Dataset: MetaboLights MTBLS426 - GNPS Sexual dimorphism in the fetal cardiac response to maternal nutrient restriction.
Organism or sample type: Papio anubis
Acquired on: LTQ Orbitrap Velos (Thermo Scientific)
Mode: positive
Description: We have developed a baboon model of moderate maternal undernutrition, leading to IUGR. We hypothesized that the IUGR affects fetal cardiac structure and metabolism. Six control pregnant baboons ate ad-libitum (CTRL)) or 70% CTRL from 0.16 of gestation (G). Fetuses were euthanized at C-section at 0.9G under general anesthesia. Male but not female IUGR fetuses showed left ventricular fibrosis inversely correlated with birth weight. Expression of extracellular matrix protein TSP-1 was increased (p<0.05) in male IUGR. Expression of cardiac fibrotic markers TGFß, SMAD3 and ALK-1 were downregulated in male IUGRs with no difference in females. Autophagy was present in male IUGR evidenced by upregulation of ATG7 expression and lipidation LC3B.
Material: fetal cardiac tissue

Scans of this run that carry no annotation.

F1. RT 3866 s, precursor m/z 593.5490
253.1912|18.0,267.3078|24.2,309.3391|100.0,310.3082|19.3,327.3360|28.2,533.4774|22.9,557.4910|11.9,575.7032|57.0,576.6394|20.2,585.1666|18.7

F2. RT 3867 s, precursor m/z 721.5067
184.0270|100.0,597.7720|20.2,606.7264|20.7,623.6584|64.5,658.9122|16.2,661.6263|32.1,663.6336|18.5,702.8819|23.5,703.7545|80.1,704.6962|27.2

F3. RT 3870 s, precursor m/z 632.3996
441.3065|42.3,583.4320|94.4,613.7858|10.9,614.7889|16.8,615.4223|100.0

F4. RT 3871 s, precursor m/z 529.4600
148.9594|8.8,161.0232|6.7,167.0068|8.8,203.0399|8.5,219.1091|22.3,259.1521|18.5,399.3647|34.2,417.3487|100.0,473.4477|13.5,487.5155|42.9

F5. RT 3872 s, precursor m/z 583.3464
180.9440|13.1,247.0473|55.1,262.9858|32.2,265.1468|12.2,329.1176|100.0,345.1608|52.0,347.2544|30.7,427.2519|24.5,501.3914|10.9,565.5839|16.8

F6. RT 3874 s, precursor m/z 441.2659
185.0571|33.1,287.2597|39.8,315.0606|24.8,359.2589|43.8,367.3500|24.5,381.2223|69.0,383.3281|34.9,385.2270|26.4,423.3179|100.0,424.3619|30.7

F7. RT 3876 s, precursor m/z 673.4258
599.6334|14.2,613.5607|22.4,614.5254|14.5,627.4153|77.3,631.5869|9.4,637.7126|9.0,638.6345|9.4,655.0135|23.3,655.8038|100.0,656.8022|16.6

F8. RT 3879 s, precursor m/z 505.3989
217.1914|6.7,283.2383|4.4,311.2121|4.7,445.4747|5.4,447.4163|18.4,469.5235|16.4,487.4797|100.0,488.4626|13.8,496.4851|4.4,497.3996|18.6

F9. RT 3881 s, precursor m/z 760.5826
183.9984|100.0,619.8307|4.1,741.9066|3.7,742.8699|15.5,743.7055|8.2

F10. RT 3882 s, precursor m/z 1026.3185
237.0436|17.8,681.3729|5.1,963.0184|7.0,965.9385|4.1,966.8579|15.2,976.0843|7.9,977.3948|100.0,983.7757|4.7,1007.5545|6.9,1008.2780|8.0

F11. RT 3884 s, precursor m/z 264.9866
221.9921|3.8,222.9766|100.0,223.9780|70.8,224.9788|15.0,264.9867|48.2

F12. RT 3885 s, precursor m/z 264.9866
96.8998|6.2,132.1257|18.7,133.1225|15.6,177.1196|9.3,207.1242|7.0,209.2068|6.5,219.1607|13.9,223.2526|10.1,237.2575|7.1,247.2536|100.0
